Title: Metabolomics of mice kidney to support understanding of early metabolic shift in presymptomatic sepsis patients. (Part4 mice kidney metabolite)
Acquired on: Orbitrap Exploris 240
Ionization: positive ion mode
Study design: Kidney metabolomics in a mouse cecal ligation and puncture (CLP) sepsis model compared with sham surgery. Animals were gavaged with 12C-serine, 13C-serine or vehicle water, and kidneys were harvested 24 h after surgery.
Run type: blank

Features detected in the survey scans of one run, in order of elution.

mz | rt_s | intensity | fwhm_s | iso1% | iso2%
499.828 | 358 | 2.4e4 | 19 | - | -
183.149 | 359 | 1.6e5 | 3 | - | -
165.112 | 359 | 1.4e5 | 4 | - | -
103.075 | 359 | 5.9e4 | 5 | - | -
125.060 | 359 | 2.4e4 | 37 | - | -
133.086 | 360 | 3.5e5 | 3 | - | -
114.066 | 360 | 1.1e5 | 7 | - | -
177.112 | 360 | 1.0e5 | 3 | - | -
100.039 | 360 | 2.6e4 | 34 | - | -
197.128 | 360 | 2.6e4 | 5 | - | -
253.216 | 360 | 2.5e4 | 53 | - | -
177.993 | 360 | 2.3e4 | 31 | - | -
256.175 | 360 | 4.4e5 | 3 | - | -
261.131 | 360 | 1.1e5 | 3 | - | -
224.123 | 360 | 5.5e4 | 17 | - | -
195.113 | 360 | 4.0e4 | 3 | - | -
126.055 | 360 | 3.8e4 | 72 | - | -
104.107 | 360 | 2.9e4 | 39 | - | -
151.985 | 360 | 2.3e4 | 24 | - | -
186.112 | 361 | 6.7e4 | 6 | - | -
164.093 | 361 | 3.6e4 | 4 | - | -
269.197 | 362 | 5.9e4 | 3 | - | -
313.186 | 363 | 3.6e5 | 5 | 15 | -
330.212 | 363 | 1.4e5 | 5 | - | -
208.133 | 363 | 1.4e5 | 8 | 15 | -
262.878 | 363 | 2.7e4 | 33 | - | -
347.145 | 364 | 1.4e5 | 3 | - | -
168.138 | 364 | 6.5e4 | 11 | - | -
137.046 | 364 | 2.7e4 | 60 | - | -
154.086 | 364 | 2.7e4 | 30 | - | -
171.114 | 365 | 8.1e4 | 4 | - | -
328.160 | 365 | 1.4e5 | 2 | - | -
152.128 | 366 | 5.7e4 | 8 | - | -
388.254 | 367 | 2.7e5 | 3 | - | -
135.102 | 367 | 2.7e5 | 8 | - | -
157.083 | 367 | 2.2e5 | 6 | - | -
117.091 | 367 | 1.9e5 | 8 | - | -
203.091 | 367 | 8.8e4 | 3 | - | -
219.123 | 367 | 5.7e4 | 6 | - | -
240.144 | 367 | 4.6e4 | 6 | - | -
370.295 | 367 | 2.3e4 | 45 | - | -
222.149 | 368 | 3.5e5 | 3 | 15 | -
113.096 | 368 | 3.5e5 | 6 | 7 | -
158.118 | 368 | 2.8e5 | 6 | 10 | -
95.085 | 368 | 1.6e5 | 6 | - | -
203.139 | 368 | 1.6e5 | 6 | - | -
177.112 | 368 | 1.5e5 | 4 | - | -
241.095 | 368 | 1.0e5 | 5 | - | -
125.107 | 368 | 5.3e4 | 6 | - | -
194.139 | 368 | 3.4e4 | 3 | - | -
110.060 | 368 | 3.3e4 | 48 | - | -
237.133 | 368 | 2.7e4 | 4 | - | -
187.144 | 368 | 2.3e4 | 5 | - | -
220.170 | 368 | 4.6e4 | 3 | - | -
161.117 | 368 | 3.6e4 | 3 | - | -
314.181 | 369 | 4.4e5 | 3 | 16 | -
297.154 | 369 | 3.9e5 | 3 | - | -
227.089 | 369 | 4.7e4 | 9 | - | -
215.032 | 369 | 4.0e4 | 4 | - | -
154.086 | 369 | 2.5e4 | 4 | - | -
282.170 | 370 | 2.1e5 | 4 | - | -
179.128 | 370 | 1.6e5 | 4 | - | -
201.110 | 370 | 5.4e4 | 3 | - | -
185.081 | 370 | 2.6e4 | 22 | - | -
112.076 | 370 | 2.5e4 | 39 | - | -
172.141 | 370 | 2.4e4 | 42 | - | -
316.212 | 370 | 4.9e5 | 3 | 16 | -
184.144 | 370 | 1.1e5 | 5 | - | -
216.086 | 370 | 4.2e4 | 80 | - | -
139.123 | 370 | 3.3e4 | 13 | - | -
96.159 | 370 | 3.2e4 | 5 | - | -
119.070 | 370 | 3.0e4 | 11 | - | -
103.039 | 370 | 2.3e4 | 6 | - | -
172.097 | 370 | 2.3e4 | 25 | - | -
209.138 | 371 | 4.8e5 | 4 | 12 | -
177.076 | 371 | 1.2e5 | 4 | - | -
111.055 | 371 | 3.9e4 | 119 | - | -
97.040 | 371 | 3.0e4 | 74 | - | -
123.117 | 371 | 2.9e4 | 13 | - | -
181.072 | 371 | 2.8e4 | 4 | - | -
119.090 | 372 | 6.1e4 | 81 | - | -
160.133 | 372 | 5.6e4 | 4 | - | -
104.071 | 372 | 5.2e4 | 83 | - | -
269.248 | 372 | 4.0e4 | 79 | - | -
181.086 | 372 | 3.4e4 | 6 | - | -
129.091 | 372 | 3.2e4 | 29 | - | -
141.031 | 372 | 2.9e4 | 36 | - | -
130.032 | 372 | 2.4e4 | 9 | - | -
171.115 | 372 | 2.5e5 | 3 | - | -
127.125 | 372 | 7.0e4 | 3 | - | -
156.152 | 372 | 4.9e4 | 3 | - | -
67.054 | 372 | 4.1e4 | 15 | - | -
106.086 | 372 | 3.9e4 | 61 | - | -
205.047 | 372 | 2.2e4 | 13 | - | -
374.239 | 373 | 2.8e5 | 4 | 13 | -
357.212 | 373 | 1.7e5 | 4 | - | -
190.107 | 373 | 5.1e4 | 3 | - | -
173.081 | 373 | 4.4e4 | 6 | - | -
145.086 | 373 | 2.9e4 | 38 | - | -
94.065 | 373 | 2.5e4 | 58 | - | -
158.081 | 373 | 2.3e4 | 8 | - | -
432.280 | 374 | 1.6e5 | 3 | - | -
143.081 | 374 | 2.5e4 | 45 | - | -
130.123 | 374 | 2.3e4 | 16 | - | -
185.128 | 374 | 3.1e4 | 23 | - | -
372.187 | 375 | 3.0e5 | 4 | - | -
197.078 | 375 | 3.4e4 | 8 | - | -
187.144 | 376 | 1.6e5 | 4 | - | -
170.117 | 376 | 1.0e5 | 4 | - | -
214.107 | 376 | 3.8e4 | 6 | - | -
233.102 | 376 | 3.3e4 | 4 | - | -
143.064 | 376 | 3.0e4 | 19 | - | -
273.095 | 376 | 2.6e4 | 4 | - | -
364.834 | 376 | 2.4e4 | 7 | - | -
209.138 | 377 | 3.1e5 | 3 | - | -
355.288 | 377 | 2.3e4 | 46 | - | -
175.096 | 377 | 4.5e4 | 75 | - | -
134.081 | 377 | 2.9e4 | 68 | - | -
330.212 | 378 | 1.9e5 | 4 | - | -
263.149 | 378 | 5.7e4 | 5 | - | -
183.050 | 378 | 4.8e4 | 7 | - | -
85.028 | 378 | 2.8e4 | 47 | - | -
99.055 | 378 | 2.3e4 | 23 | - | -
100.932 | 378 | 2.2e4 | 15 | - | -
227.175 | 379 | 3.3e5 | 5 | 13 | -
341.181 | 379 | 1.2e5 | 3 | - | -
231.170 | 379 | 7.5e4 | 3 | - | -
320.207 | 379 | 5.0e4 | 3 | - | -
197.066 | 379 | 3.3e4 | 9 | - | -
484.828 | 379 | 2.6e4 | 6 | - | -
130.159 | 379 | 4.3e5 | 2 | - | -
169.086 | 379 | 2.8e5 | 4 | - | -
187.097 | 379 | 1.3e5 | 4 | - | -
199.144 | 379 | 1.3e5 | 4 | - | -
284.170 | 379 | 1.1e5 | 3 | - | -
204.123 | 379 | 1.1e5 | 4 | - | -
109.065 | 379 | 1.0e5 | 6 | - | -
476.307 | 379 | 9.3e4 | 3 | - | -
114.055 | 379 | 6.2e4 | 91 | - | -
236.165 | 379 | 3.2e4 | 3 | - | -
127.039 | 379 | 2.8e4 | 10 | - | -
214.144 | 379 | 2.4e4 | 4 | - | -
187.058 | 379 | 2.3e4 | 6 | - | -
182.009 | 379 | 2.2e4 | 6 | - | -
183.102 | 380 | 4.4e5 | 5 | 12 | -
152.020 | 380 | 9.9e4 | 4 | - | -
266.147 | 380 | 9.5e4 | 4 | - | -
267.144 | 380 | 8.2e4 | 3 | - | -
137.096 | 380 | 3.0e4 | 4 | - | -
230.139 | 380 | 3.0e4 | 4 | - | -
125.071 | 380 | 2.4e4 | 16 | - | -
418.265 | 381 | 2.9e5 | 3 | 16 | -
239.137 | 381 | 2.3e5 | 3 | - | -
172.133 | 381 | 1.8e5 | 5 | - | -
112.112 | 381 | 5.6e4 | 4 | - | -
401.238 | 381 | 4.9e4 | 3 | - | -
225.110 | 382 | 1.5e5 | 54 | - | -
211.094 | 382 | 7.7e4 | 12 | - | -
342.170 | 382 | 4.4e4 | 3 | - | -
166.050 | 382 | 2.3e4 | 9 | - | -
287.081 | 382 | 9.4e4 | 3 | - | -
224.123 | 382 | 4.6e4 | 22 | - | -
163.123 | 382 | 2.7e4 | 29 | - | -
127.087 | 382 | 2.7e4 | 55 | - | -
253.165 | 383 | 4.8e5 | 3 | 13 | -
416.213 | 383 | 3.3e5 | 3 | - | -
188.152 | 383 | 2.1e5 | 3 | - | -
128.131 | 383 | 5.3e4 | 3 | - | -
370.295 | 383 | 2.7e4 | 11 | - | -
163.039 | 383 | 2.6e4 | 5 | - | -
102.091 | 384 | 1.4e5 | 50 | - | -
283.213 | 384 | 1.1e5 | 3 | - | -
181.086 | 384 | 6.6e4 | 5 | - | -
216.123 | 384 | 4.4e4 | 13 | - | -
151.061 | 384 | 2.4e4 | 61 | - | -
197.128 | 384 | 8.7e4 | 3 | - | -
237.133 | 384 | 5.6e4 | 3 | - | -
278.233 | 385 | 1.5e5 | 4 | - | -
215.093 | 385 | 9.0e4 | 93 | - | -
246.206 | 385 | 4.8e4 | 4 | - | -
130.050 | 385 | 3.5e4 | 77 | - | -
448.275 | 385 | 3.5e4 | 3 | - | -
168.138 | 385 | 3.2e4 | 6 | - | -
266.175 | 385 | 3.2e4 | 3 | - | -
649.341 | 386 | 1.0e5 | 3 | 73 | -
211.144 | 386 | 8.6e4 | 5 | - | -
298.186 | 386 | 3.8e4 | 4 | - | -
158.154 | 386 | 3.3e4 | 78 | - | -
129.055 | 386 | 1.9e5 | 3 | - | -
374.239 | 386 | 1.4e5 | 3 | - | -
207.099 | 386 | 6.3e4 | 3 | - | -
234.134 | 386 | 2.9e4 | 23 | - | -
122.096 | 386 | 2.5e4 | 21 | - | -
512.300 | 387 | 3.7e5 | 3 | 96 | -
279.134 | 387 | 1.6e5 | 3 | - | -
767.946 | 387 | 1.4e5 | 3 | 112 | -
462.291 | 387 | 1.1e5 | 3 | - | -
292.176 | 387 | 7.1e4 | 3 | - | -
145.086 | 387 | 4.8e4 | 15 | - | -
156.102 | 388 | 2.2e5 | 3 | - | -
